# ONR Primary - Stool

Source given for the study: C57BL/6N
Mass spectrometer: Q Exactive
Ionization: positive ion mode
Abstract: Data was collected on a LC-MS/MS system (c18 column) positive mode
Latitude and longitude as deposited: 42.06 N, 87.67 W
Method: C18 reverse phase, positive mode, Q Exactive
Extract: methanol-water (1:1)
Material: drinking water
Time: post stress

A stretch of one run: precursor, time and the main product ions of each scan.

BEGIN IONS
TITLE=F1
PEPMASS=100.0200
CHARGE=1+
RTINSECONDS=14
58.998 60
59.999 4
77.008 51
82.014 100
83.014 6
95.019 9
END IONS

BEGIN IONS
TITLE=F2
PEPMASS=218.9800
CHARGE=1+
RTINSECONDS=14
84.960 8
116.988 1
134.999 3
153.009 1
162.994 4
172.978 4
182.962 1
190.989 22
191.989 3
200.973 16
201.974 2
218.984 100
END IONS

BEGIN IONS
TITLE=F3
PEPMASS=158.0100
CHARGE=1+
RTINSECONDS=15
58.066 15
58.954 11
74.931 10
76.928 5
84.960 18
98.898 7
99.980 11
117.990 100
134.999 7
136.001 83
139.924 12
141.007 5
END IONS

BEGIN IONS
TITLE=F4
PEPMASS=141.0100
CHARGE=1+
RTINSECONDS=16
58.954 33
82.014 20
86.993 8
99.980 9
100.024 100
100.894 7
101.025 5
105.003 16
117.990 73
118.035 34
118.991 6
128.019 23
136.001 56
137.002 5
END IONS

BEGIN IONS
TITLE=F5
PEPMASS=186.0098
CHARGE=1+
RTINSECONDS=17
56.965 11
71.952 10
74.931 16
84.960 100
102.970 19
121.985 19
121.993 9
128.019 8
130.017 10
136.996 14
137.997 8
139.995 13
141.970 11
143.997 11
145.009 54
145.917 8
158.928 13
162.993 27
163.020 28
164.991 10
172.942 10
176.938 27
END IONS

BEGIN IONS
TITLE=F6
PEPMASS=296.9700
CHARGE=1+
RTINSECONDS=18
84.960 71
102.970 11
158.928 10
176.939 15
186.922 11
192.986 17
204.934 23
214.918 13
222.944 10
228.901 9
232.928 100
240.917 9
241.918 8
250.897 17
250.939 55
256.895 28
258.928 28
259.930 15
268.907 9
274.906 57
276.938 9
292.915 18
END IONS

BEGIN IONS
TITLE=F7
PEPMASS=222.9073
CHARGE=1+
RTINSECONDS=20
82.014 5
84.011 6
84.960 79
100.024 21
101.025 10
102.022 33
102.970 8
119.049 6
120.032 11
128.019 7
148.899 7
163.921 4
172.943 7
180.982 47
181.978 85
190.954 6
194.905 5
194.945 7
198.992 40
199.989 100
208.955 51
212.920 27
END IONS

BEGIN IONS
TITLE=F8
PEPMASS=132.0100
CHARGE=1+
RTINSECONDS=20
58.954 7
62.929 4
72.937 39
77.009 7
82.014 17
90.903 24
90.948 18
91.024 5
100.024 100
101.025 5
108.958 4
113.964 19
114.040 6
117.990 12
118.035 33
END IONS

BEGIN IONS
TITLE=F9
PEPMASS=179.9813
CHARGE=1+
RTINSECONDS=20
56.965 4
82.014 18
100.024 100
101.025 7
118.035 33
139.924 4
174.975 5
179.981 38
END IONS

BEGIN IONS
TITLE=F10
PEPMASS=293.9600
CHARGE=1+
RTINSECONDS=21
140.083 4
172.979 6
190.989 100
191.989 9
214.004 25
242.950 9
270.946 26
274.908 18
END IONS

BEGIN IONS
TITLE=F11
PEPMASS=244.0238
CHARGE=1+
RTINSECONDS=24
82.014 13
100.024 48
118.035 12
179.981 93
197.992 100
202.997 10
221.008 6
END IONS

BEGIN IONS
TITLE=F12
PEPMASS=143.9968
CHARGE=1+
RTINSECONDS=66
62.929 10
84.960 100
97.008 16
102.970 21
103.955 5
120.024 34
120.981 8
121.966 58
122.019 52
END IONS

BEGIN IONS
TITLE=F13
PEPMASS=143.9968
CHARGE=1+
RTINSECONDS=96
84.960 100
97.008 13
102.970 20
120.024 32
120.981 6
121.966 19
122.019 49
END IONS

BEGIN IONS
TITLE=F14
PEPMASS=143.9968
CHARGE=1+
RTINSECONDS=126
84.960 100
97.008 20
102.970 20
120.024 47
120.981 6
121.966 20
122.019 70
END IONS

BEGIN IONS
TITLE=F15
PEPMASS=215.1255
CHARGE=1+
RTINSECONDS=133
74.097 7
84.960 26
133.928 7
145.936 5
151.938 23
157.027 27
176.939 22
215.125 100
END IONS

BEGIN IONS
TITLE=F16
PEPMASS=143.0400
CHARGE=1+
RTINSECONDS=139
60.958 5
78.997 6
84.960 63
97.008 27
102.013 6
102.970 13
120.024 100
120.981 5
END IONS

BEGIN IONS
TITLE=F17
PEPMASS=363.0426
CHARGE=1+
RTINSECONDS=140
54.981 6
56.892 6
84.960 8
208.039 17
285.065 7
335.048 42
353.060 100
354.062 10
357.293 7
363.043 51
END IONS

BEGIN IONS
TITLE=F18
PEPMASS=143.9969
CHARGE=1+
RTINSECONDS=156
60.958 4
62.929 5
78.997 6
79.018 7
84.960 94
97.008 27
102.013 5
102.970 19
120.024 61
120.980 6
121.966 29
122.019 100
END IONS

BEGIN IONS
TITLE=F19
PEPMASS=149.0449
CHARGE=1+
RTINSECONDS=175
71.930 28
72.937 16
89.940 72
97.008 56
107.950 26
121.029 26
122.019 36
125.961 80
130.029 100
130.966 30
131.032 16
133.830 20
149.045 25
END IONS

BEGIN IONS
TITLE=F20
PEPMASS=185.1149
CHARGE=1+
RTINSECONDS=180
84.960 100
102.970 23
125.986 8
143.997 19
162.007 10
185.115 28
END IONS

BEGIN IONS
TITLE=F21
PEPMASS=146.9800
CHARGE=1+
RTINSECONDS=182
64.928 24
64.955 5
97.008 17
105.954 5
122.019 16
123.022 13
123.964 100
124.015 44
128.951 6
130.029 24
END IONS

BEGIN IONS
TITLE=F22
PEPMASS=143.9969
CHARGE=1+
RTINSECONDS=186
60.958 7
62.929 5
78.997 5
79.018 14
84.960 78
88.023 5
97.008 28
102.013 4
102.970 15
120.024 65
120.981 5
121.966 32
122.019 100
END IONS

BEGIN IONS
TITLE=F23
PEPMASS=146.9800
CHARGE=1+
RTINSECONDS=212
64.928 21
64.955 6
97.008 10
102.989 6
105.954 12
122.019 14
123.023 9
123.964 100
124.015 37
130.029 15
142.025 4
END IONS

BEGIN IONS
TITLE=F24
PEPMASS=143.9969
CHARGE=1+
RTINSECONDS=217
56.965 4
60.958 7
62.929 6
70.013 5
78.997 6
79.018 35
84.960 62
88.023 11
97.008 24
102.970 13
120.024 50
121.966 33
122.019 100
END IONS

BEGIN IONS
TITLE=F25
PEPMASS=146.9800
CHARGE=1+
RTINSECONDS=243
64.928 23
64.955 9
97.008 4
105.070 5
105.954 5
122.019 18
123.023 5
123.964 100
124.015 39
130.029 6
END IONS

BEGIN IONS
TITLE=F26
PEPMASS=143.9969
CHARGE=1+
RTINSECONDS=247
60.958 8
62.930 8
70.013 5
79.018 31
84.960 48
88.023 15
97.008 21
102.970 9
120.024 45
120.981 5
121.966 34
122.019 100
END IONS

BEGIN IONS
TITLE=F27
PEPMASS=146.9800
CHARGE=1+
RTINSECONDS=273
64.928 21
105.954 7
122.019 9
123.964 100
124.015 29
130.029 6
END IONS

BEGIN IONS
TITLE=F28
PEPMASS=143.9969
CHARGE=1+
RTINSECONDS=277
56.965 7
60.958 12
62.929 11
70.013 7
79.018 45
84.960 45
88.023 22
97.008 21
102.970 8
103.956 6
120.024 39
121.966 67
122.019 100
END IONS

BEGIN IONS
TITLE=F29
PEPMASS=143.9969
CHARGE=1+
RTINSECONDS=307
56.965 8
60.958 9
62.930 21
70.013 8
79.018 58
84.960 49
88.023 28
97.008 19
102.970 7
103.956 9
120.024 26
121.966 91
122.019 100
END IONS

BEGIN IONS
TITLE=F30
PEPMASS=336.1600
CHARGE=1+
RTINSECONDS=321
123.117 6
124.112 25
136.053 100
336.155 16
END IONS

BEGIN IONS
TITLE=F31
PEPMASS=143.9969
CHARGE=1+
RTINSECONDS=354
56.965 15
60.958 11
62.930 20
70.013 21
79.018 97
84.960 33
88.023 42
97.008 9
102.970 7
103.956 10
120.024 14
121.966 100
122.019 69
END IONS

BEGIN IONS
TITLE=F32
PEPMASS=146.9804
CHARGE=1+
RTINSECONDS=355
64.928 20
64.955 4
105.954 6
122.019 6
123.964 100
124.015 17
146.981 5
END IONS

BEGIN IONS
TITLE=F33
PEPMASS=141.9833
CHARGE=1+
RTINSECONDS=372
56.965 14
58.961 12
59.931 17
60.958 21
70.013 21
72.937 15
75.100 8
79.018 100
88.023 50
90.948 9
113.964 13
118.967 76
120.024 16
131.974 6
END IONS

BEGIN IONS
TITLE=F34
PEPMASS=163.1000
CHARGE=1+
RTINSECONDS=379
72.937 6
82.014 10
90.948 3
93.070 3
100.024 63
113.964 29
116.966 3
118.035 34
122.071 6
131.974 15
136.087 3
139.982 6
140.029 14
140.973 6
163.098 100
END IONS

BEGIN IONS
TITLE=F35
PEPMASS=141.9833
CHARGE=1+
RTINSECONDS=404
56.965 10
58.961 7
59.931 9
60.045 4
60.958 12
70.013 18
72.938 9
79.018 100
88.023 47
113.964 6
118.967 45
120.024 6
END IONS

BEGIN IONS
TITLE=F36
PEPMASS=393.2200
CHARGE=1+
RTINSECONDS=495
132.110 6
198.975 6
296.211 6
301.717 7
307.135 7
309.150 24
311.168 8
327.161 11
328.988 7
329.177 100
347.188 28
END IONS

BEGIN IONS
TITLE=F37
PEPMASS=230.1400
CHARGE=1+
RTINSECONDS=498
60.958 6
63.058 6
148.087 11
152.152 6
189.114 10
230.141 100
END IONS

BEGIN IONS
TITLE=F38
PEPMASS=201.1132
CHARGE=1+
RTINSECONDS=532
51.999 5
117.835 6
117.959 8
147.081 7
201.113 100
END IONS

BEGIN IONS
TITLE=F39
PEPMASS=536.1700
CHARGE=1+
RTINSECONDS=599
73.047 9
91.057 22
149.045 16
167.056 42
239.096 10
281.051 13
283.029 5
299.061 100
300.061 12
344.976 12
359.028 11
415.036 10
END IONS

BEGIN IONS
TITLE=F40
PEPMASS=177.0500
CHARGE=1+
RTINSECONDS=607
61.059 6
62.979 5
84.105 6
107.049 58
111.969 8
121.064 10
136.050 7
140.908 9
149.060 100
150.065 9
156.847 7
END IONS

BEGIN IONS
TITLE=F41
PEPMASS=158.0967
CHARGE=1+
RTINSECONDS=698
76.933 3
102.092 10
115.964 4
158.097 100
END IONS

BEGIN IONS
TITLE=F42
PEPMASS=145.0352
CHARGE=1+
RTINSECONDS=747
62.929 6
84.960 40
97.008 8
102.970 8
121.966 23
122.019 100
END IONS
